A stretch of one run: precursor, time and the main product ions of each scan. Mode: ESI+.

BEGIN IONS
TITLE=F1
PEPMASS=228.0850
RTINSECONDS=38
122.0606 999
114.0375 291
148.0765 272
107.0492 215
134.0607 207
163.0879 196
173.0727 191
146.0616 176
160.0433 172
87.0263 156
180.0656 124
123.0639 104
217.0630 96
133.0532 89
135.0554 85
189.0685 75
119.0493 69
70.0649 68
162.0558 68
193.0973 66
95.0488 65
133.0289 60
131.0498 59
191.0821 55
161.0721 53
188.1083 48
137.0065 45
END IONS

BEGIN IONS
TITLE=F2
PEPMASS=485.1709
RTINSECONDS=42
223.1090 999
122.0594 790
174.0598 606
189.0710 534
323.1071 445
191.0853 195
128.0520 161
190.0758 145
324.1101 144
136.0771 106
251.1042 96
107.0509 85
325.1052 81
217.0603 78
277.1012 78
120.0812 75
179.0783 75
224.1134 75
175.0647 73
160.0436 72
340.1393 72
119.0826 70
116.0722 68
229.0676 62
295.1149 59
201.0708 56
183.1516 49
209.0908 49
161.0926 49
223.0462 48
441.1794 47
END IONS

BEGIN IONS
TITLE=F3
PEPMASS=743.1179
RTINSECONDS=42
622.0291 999
623.0322 198
122.0972 194
105.0697 193
END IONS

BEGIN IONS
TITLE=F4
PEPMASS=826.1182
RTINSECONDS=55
622.0298 999
188.0719 324
623.0325 175
205.0985 154
189.0759 42
END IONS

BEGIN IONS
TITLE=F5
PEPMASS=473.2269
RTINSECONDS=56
223.0728 999
195.0779 600
224.0761 176
116.0716 128
294.1464 125
322.1399 91
187.1089 56
196.0808 55
213.0862 49
END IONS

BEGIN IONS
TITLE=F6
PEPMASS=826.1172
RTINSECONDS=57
622.0266 999
188.0713 400
623.0289 172
204.0868 52
205.1014 48
189.0742 42
END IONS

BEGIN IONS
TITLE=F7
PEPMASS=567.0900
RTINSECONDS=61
160.0438 999
349.0864 300
311.0696 233
294.0446 145
293.0600 133
162.0560 113
470.1024 109
190.0508 101
283.0753 89
265.0653 69
350.0909 65
122.0268 63
161.0473 62
134.0602 47
275.0683 47
338.0824 45
114.0379 43
321.0533 41
332.0595 41
END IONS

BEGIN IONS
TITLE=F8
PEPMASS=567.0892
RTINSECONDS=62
160.0435 999
349.0867 396
311.0709 235
293.0601 154
162.0555 125
294.0468 108
470.1049 91
283.0773 85
190.0511 72
350.0888 71
114.0380 69
321.0570 64
161.0455 60
265.0653 57
177.0337 57
122.0279 56
217.0637 53
338.0825 46
217.0293 41
275.0730 41
END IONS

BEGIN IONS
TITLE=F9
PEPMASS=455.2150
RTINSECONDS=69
223.0730 999
195.0778 732
116.0714 157
196.0810 140
224.0747 131
294.1472 94
322.1412 65
232.1445 49
166.0531 41
END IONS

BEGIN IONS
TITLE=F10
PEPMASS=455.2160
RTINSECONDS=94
223.0731 999
195.0779 675
224.0775 171
116.0716 169
160.0445 141
294.1451 125
230.1003 91
258.0923 91
281.1119 85
120.0796 79
166.0882 78
173.0561 77
349.0896 64
229.0632 63
322.1394 62
201.0769 56
167.0831 52
122.0626 51
110.0723 47
392.1275 44
233.0939 43
END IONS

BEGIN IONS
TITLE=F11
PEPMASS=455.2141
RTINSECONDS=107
223.0731 999
195.0783 454
116.0704 103
166.0868 94
120.0822 93
322.1437 91
224.0785 78
232.1500 66
160.0473 66
295.1498 59
196.0844 52
235.1090 51
307.1026 47
294.1471 41
188.9222 41
END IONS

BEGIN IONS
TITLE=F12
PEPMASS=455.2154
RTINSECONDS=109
223.0726 999
195.0780 734
196.0808 126
224.0776 120
116.0714 93
294.1483 88
322.1400 79
166.0515 53
160.0428 49
217.0647 48
114.0391 41
END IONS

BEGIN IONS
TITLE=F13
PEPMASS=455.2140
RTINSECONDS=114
223.0725 999
195.0783 817
116.0710 157
224.0747 113
294.1471 109
196.0810 102
322.1401 54
END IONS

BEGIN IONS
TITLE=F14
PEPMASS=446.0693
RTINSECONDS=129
160.0434 999
114.0369 275
161.0482 106
201.1245 105
162.0432 88
132.0664 58
110.0723 56
229.1465 44
END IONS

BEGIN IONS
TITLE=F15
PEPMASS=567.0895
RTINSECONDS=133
160.0436 999
349.0868 642
311.0725 262
293.0608 199
470.1029 197
332.0606 147
350.0910 146
294.0455 124
321.0594 118
122.0273 112
162.0536 110
161.0453 106
338.0845 102
254.0468 86
217.0289 83
190.0531 82
321.0954 76
424.1033 73
160.0062 71
328.1022 71
114.0362 68
189.0670 65
283.0720 64
136.0780 62
217.0612 60
255.0451 59
107.0488 57
303.0772 52
331.0807 50
134.0600 47
85.0262 46
408.0769 45
304.0844 44
248.0375 43
END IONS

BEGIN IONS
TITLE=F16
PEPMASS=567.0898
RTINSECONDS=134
160.0437 999
349.0884 493
293.0618 210
114.0367 161
190.0505 138
294.0426 113
311.0746 112
122.0250 108
332.0577 98
283.0774 94
161.0439 93
159.0214 93
177.0330 90
312.0752 86
163.0610 78
162.0580 71
187.0544 66
160.0090 64
265.0675 63
284.0936 62
470.1155 61
234.0176 54
173.1264 49
END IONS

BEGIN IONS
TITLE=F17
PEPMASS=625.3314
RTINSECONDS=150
622.0288 999
623.0323 272
540.0068 107
477.9901 57
558.0163 47
END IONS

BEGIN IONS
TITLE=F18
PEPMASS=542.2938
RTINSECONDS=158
329.1833 999
155.0827 341
330.1873 192
212.1048 160
232.1312 88
70.0648 79
127.0874 68
175.1095 50
283.1793 46
214.1189 45
END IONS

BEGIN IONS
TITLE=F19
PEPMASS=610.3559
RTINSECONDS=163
271.0620 999
398.2043 371
187.1095 199
272.0645 159
244.1311 131
399.2088 113
212.1044 82
155.0815 80
447.0911 50
301.1512 48
173.0934 42
END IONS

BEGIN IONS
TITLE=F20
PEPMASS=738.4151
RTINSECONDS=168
526.2629 999
527.2660 295
315.1684 142
738.4129 140
380.1937 129
372.1917 95
212.1042 89
437.2151 71
283.1437 56
352.2007 47
169.0980 45
429.2115 43
226.1206 42
528.2687 41
END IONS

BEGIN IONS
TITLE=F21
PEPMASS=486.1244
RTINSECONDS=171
160.0434 999
349.0867 500
114.0375 284
217.0624 193
255.0457 160
162.0552 105
350.0902 99
161.0463 86
331.0755 73
309.0546 69
243.0451 65
332.0634 64
107.0493 59
187.0558 54
134.0606 49
189.0676 48
303.0827 46
122.0604 41
END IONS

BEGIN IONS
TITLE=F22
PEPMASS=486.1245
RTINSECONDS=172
160.0437 999
349.0870 489
114.0375 296
143.1192 210
255.0448 168
217.0623 153
86.0963 125
162.0540 100
350.0899 93
161.0466 90
285.1570 87
107.0488 86
331.0770 85
171.1143 81
243.0452 80
228.1356 67
309.0563 65
332.0644 59
187.0550 57
303.0814 56
134.0603 54
211.1813 49
370.2462 48
200.1409 42
END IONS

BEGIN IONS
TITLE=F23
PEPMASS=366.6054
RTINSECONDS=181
160.0435 999
114.0384 449
107.0482 352
189.0700 351
255.0451 275
349.0868 252
122.0597 218
217.0620 188
162.0555 158
87.0264 142
126.0359 127
163.0868 111
331.0766 107
323.1058 102
180.0654 95
187.0535 88
190.0742 87
120.0804 85
243.0395 83
275.0662 80
285.0735 76
142.0326 74
227.0469 74
136.0771 71
305.0950 70
191.0797 69
209.0409 68
123.0630 66
234.0224 65
161.0714 64
116.0710 62
161.0479 62
84.0443 60
143.0644 59
215.0500 59
148.0754 57
END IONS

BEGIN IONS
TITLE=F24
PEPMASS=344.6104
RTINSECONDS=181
182.0644 999
165.0671 517
150.0924 443
136.0768 404
151.0994 313
107.0490 280
189.0693 251
120.0811 242
160.0432 224
114.0378 142
183.0676 117
255.0431 115
313.1413 94
122.0603 88
162.0546 84
187.0535 78
150.0437 74
298.1188 70
197.0370 62
121.0881 60
163.0888 60
168.1032 59
166.0343 57
217.0618 56
87.0251 51
209.0410 50
196.0318 49
166.0699 46
93.0705 44
243.0470 41
END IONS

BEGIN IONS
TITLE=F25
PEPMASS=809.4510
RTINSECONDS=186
329.1829 999
639.3452 548
311.1723 460
526.2644 418
809.4529 259
212.1066 227
155.0832 218
481.2783 215
283.1783 201
330.1883 179
382.2096 172
173.0934 123
640.3495 118
527.2671 111
315.1658 94
453.2852 88
641.3491 77
229.1306 70
372.1844 59
500.2928 59
482.2744 58
230.1155 56
189.0903 52
312.1731 51
283.1393 48
161.0916 48
426.2386 47
428.2454 47
354.2163 44
129.1048 44
729.4003 44
625.3353 43
END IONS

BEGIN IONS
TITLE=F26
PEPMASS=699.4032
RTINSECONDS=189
455.2986 999
217.1203 732
384.2256 638
483.2932 594
356.2319 511
271.1429 425
699.4064 328
370.2098 264
456.3008 237
225.1610 237
381.2539 224
173.0952 173
214.1208 168
484.2950 168
342.2141 160
285.1577 149
438.2746 144
157.0995 133
385.2294 118
324.2308 101
299.2082 97
398.2413 97
218.1203 96
327.2022 93
282.1817 92
228.1359 92
357.2289 88
155.0838 87
325.1873 86
169.0971 83
129.1004 83
465.2815 78
343.2154 77
70.0650 75
200.1427 73
268.1668 72
END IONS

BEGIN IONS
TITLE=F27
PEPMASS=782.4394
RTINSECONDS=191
627.3479 999
580.3469 775
424.2568 740
626.3492 488
311.1737 411
396.2631 408
581.3479 314
254.1517 276
628.3488 249
155.0811 241
552.3533 230
325.1891 223
203.1052 221
481.2778 216
172.1104 190
226.1558 160
782.4378 153
425.2584 152
467.2614 115
397.2627 112
453.2791 111
410.2423 102
189.0899 100
173.0929 96
312.1787 94
328.2006 92
327.2036 88
411.2423 87
463.2653 78
482.2804 74
439.2657 72
129.1030 71
157.0981 71
283.1801 68
268.1670 68
708.4066 67
END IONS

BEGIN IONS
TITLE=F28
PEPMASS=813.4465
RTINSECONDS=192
579.3237 999
597.3351 958
569.3378 718
217.1205 698
813.4414 637
570.3429 401
271.1410 350
598.3411 336
173.0944 332
189.0878 305
542.2990 287
466.2416 264
484.2501 258
438.2728 256
226.1200 254
339.2076 253
498.2661 248
356.2332 227
495.2981 225
129.1030 190
370.2095 183
157.0983 174
342.2109 166
399.2354 164
470.2796 161
396.2319 157
580.3243 156
385.1825 152
187.1086 150
384.2243 125
283.1814 120
415.1993 120
456.2650 119
136.0760 118
183.1517 112
325.1945 110
END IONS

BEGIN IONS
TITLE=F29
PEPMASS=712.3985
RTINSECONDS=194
597.3359 999
569.3407 896
579.3259 798
271.1412 659
342.2161 576
339.2052 421
484.2526 398
598.3381 386
456.2584 363
580.3269 361
370.2091 354
466.2409 332
356.2301 329
438.2717 296
384.2249 293
570.3409 283
498.2690 280
214.1197 256
712.4010 254
470.2710 239
325.1885 233
495.2939 228
385.1866 194
282.1830 185
116.0719 181
399.2372 179
243.1483 162
285.1598 159
300.1692 159
155.0819 151
299.2100 151
357.1889 150
410.2758 139
396.2298 126
343.2140 124
157.0983 122
END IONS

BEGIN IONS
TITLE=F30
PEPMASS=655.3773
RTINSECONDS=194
499.2883 999
155.0825 336
325.1891 325
500.2909 258
424.2579 256
268.1676 245
396.2615 224
481.2794 94
240.1727 90
172.1101 88
297.1932 72
580.3457 72
326.1954 65
157.0976 63
655.3770 61
425.2614 59
397.2670 59
299.2076 58
129.1026 49
327.2054 45
END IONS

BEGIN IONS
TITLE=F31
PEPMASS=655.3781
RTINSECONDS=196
499.2885 999
155.0823 376
325.1899 367
129.1033 344
268.1680 337
500.2931 317
189.0882 314
424.2537 260
173.0932 246
396.2646 225
230.1127 180
143.0834 148
522.3073 142
116.0715 133
540.3111 128
299.2103 126
240.1756 125
175.1098 121
453.2829 120
254.1526 117
86.0949 116
580.3339 112
485.7745 109
512.3179 104
384.2227 98
297.1928 96
172.1066 95
271.1411 94
349.0886 93
212.1047 93
425.2573 89
110.0715 89
157.0988 88
285.1670 86
160.0435 83
187.1106 83
END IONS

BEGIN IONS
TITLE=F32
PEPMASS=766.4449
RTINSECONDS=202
580.3458 999
329.1837 694
254.1523 588
424.2579 585
311.1725 492
610.3548 450
396.2621 347
582.3266 332
155.0824 331
581.3480 327
552.3503 324
187.1093 283
481.2778 240
766.4420 208
226.1566 198
611.3578 198
583.3268 181
467.2639 169
172.1085 148
425.2634 139
328.1999 131
255.0662 125
325.1902 125
438.2740 117
410.2421 99
553.3545 97
335.0246 95
330.1891 89
453.2822 88
173.0926 87
189.0883 85
397.2621 78
439.2742 77
562.3385 73
283.1788 72
255.1574 70
END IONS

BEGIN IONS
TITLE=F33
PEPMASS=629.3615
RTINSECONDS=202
357.2151 999
456.2813 816
356.2311 681
155.0828 468
171.1153 447
285.1576 397
271.1397 379
226.1204 373
255.0681 360
143.1185 330
384.2262 316
457.2842 310
358.2159 267
214.1215 263
629.3642 263
189.1236 251
325.1846 247
413.2513 230
129.1031 220
173.0937 201
197.1669 198
268.1673 188
225.1616 184
339.2065 183
340.1890 177
257.1617 157
86.0969 157
189.0877 153
240.1737 152
228.1373 129
246.1448 128
439.2705 121
459.2559 121
172.1157 119
243.1409 119
186.1247 117
END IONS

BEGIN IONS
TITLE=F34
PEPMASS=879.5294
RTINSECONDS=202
707.4411 999
509.3114 919
255.0667 696
410.2406 685
681.3963 585
608.3751 530
173.0923 403
708.4526 399
335.0230 352
510.3110 334
254.1515 329
311.1741 319
682.3965 318
481.3136 279
382.2480 242
879.5276 236
155.0828 193
609.3861 175
189.0883 136
411.2477 120
143.0815 104
709.4574 100
336.0243 99
172.1099 87
174.0996 81
679.4490 81
452.2811 80
355.2345 77
548.2621 77
875.4561 77
386.2044 76
129.1026 74
120.0819 71
226.1573 67
491.3002 67
230.1088 67
END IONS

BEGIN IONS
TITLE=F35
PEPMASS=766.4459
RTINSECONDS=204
329.1830 999
254.1519 492
582.3265 389
155.0823 254
330.1862 198
438.2745 189
226.1559 182
580.3444 121
255.0654 104
583.3300 103
325.1882 97
766.4426 86
255.1553 85
311.1702 78
172.1101 72
507.2973 68
189.0865 65
610.3520 63
339.2046 56
439.2740 56
173.0927 55
424.2593 53
410.2783 47
396.2638 45
552.3472 44
129.1032 43
157.1353 43
175.1080 41
END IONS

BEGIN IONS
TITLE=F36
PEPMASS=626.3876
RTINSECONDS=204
623.0311 999
624.0344 293
357.2141 247
456.2816 173
155.0825 134
226.1206 115
171.1137 94
541.0088 89
356.2332 66
457.2873 66
325.1883 65
285.1552 63
268.1658 62
129.1041 57
143.1174 56
242.1508 56
243.1421 53
260.1634 52
358.2206 46
240.1704 45
120.0811 41
END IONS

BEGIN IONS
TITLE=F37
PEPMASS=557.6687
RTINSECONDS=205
160.0438 999
349.0867 436
189.0704 311
114.0376 246
323.1071 239
122.0605 234
217.0630 177
311.1038 146
275.0679 117
161.0455 92
350.0905 91
174.0598 89
116.0714 70
191.0861 66
177.0564 63
128.0534 62
255.0461 59
120.0811 56
229.0634 55
303.0810 55
339.0992 50
86.0962 49
155.0824 49
162.0410 48
331.0792 47
243.0449 45
179.0835 44
324.1123 42
173.0917 42
END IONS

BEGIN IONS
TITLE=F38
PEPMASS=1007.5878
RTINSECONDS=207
679.4146 999
1007.5863 904
509.3080 518
681.3921 510
837.4852 486
329.1843 474
680.4161 414
580.3466 402
410.2406 388
428.2525 252
838.4904 237
481.2834 209
311.1738 177
254.1519 176
682.4018 173
665.4017 173
510.3144 170
754.4120 161
382.2469 155
426.2441 151
189.0890 141
581.3523 137
485.2759 121
398.2449 101
424.2591 101
226.1553 99
285.0769 98
755.4090 97
932.5689 90
653.3995 89
651.4141 87
613.3307 86
552.3502 85
155.0817 81
934.5480 77
173.0948 76
END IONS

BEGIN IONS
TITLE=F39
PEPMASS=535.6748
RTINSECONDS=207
160.0439 999
349.0861 405
323.1068 250
122.0596 245
189.0704 216
217.0624 201
114.0374 168
350.0885 166
311.1037 148
174.0604 127
177.0565 101
161.0455 98
275.0663 85
285.0780 84
191.0834 61
162.0513 58
324.1097 56
157.0983 54
129.1035 54
155.0828 53
214.1186 49
128.0543 48
134.0597 46
255.0437 45
295.1104 45
163.0873 45
173.0942 44
312.1109 43
END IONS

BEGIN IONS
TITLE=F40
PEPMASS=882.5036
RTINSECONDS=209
613.3301 999
882.5024 514
173.0930 381
614.3307 320
189.0888 311
410.2412 254
254.1505 226
679.4144 218
311.1745 214
230.1170 195
485.2687 194
523.3229 179
155.0798 160
580.3503 148
129.1049 134
459.2622 129
424.2565 126
115.0890 122
726.4193 118
270.1876 116
524.3312 110
285.1523 94
615.3432 93
566.3356 91
190.0920 91
214.1175 88
411.2368 87
127.0881 85
328.2069 84
160.0450 82
360.1873 82
199.1121 76
116.0714 75
367.2330 74
382.2530 72
181.0962 72
END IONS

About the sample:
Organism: Acinonyx jubatus
Instrument: maXis
Run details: extract: 50% methanol; method: C18 UHPLC, maXis Q-TOF, positive mode; material: feces; treatment: beef-only diet
Data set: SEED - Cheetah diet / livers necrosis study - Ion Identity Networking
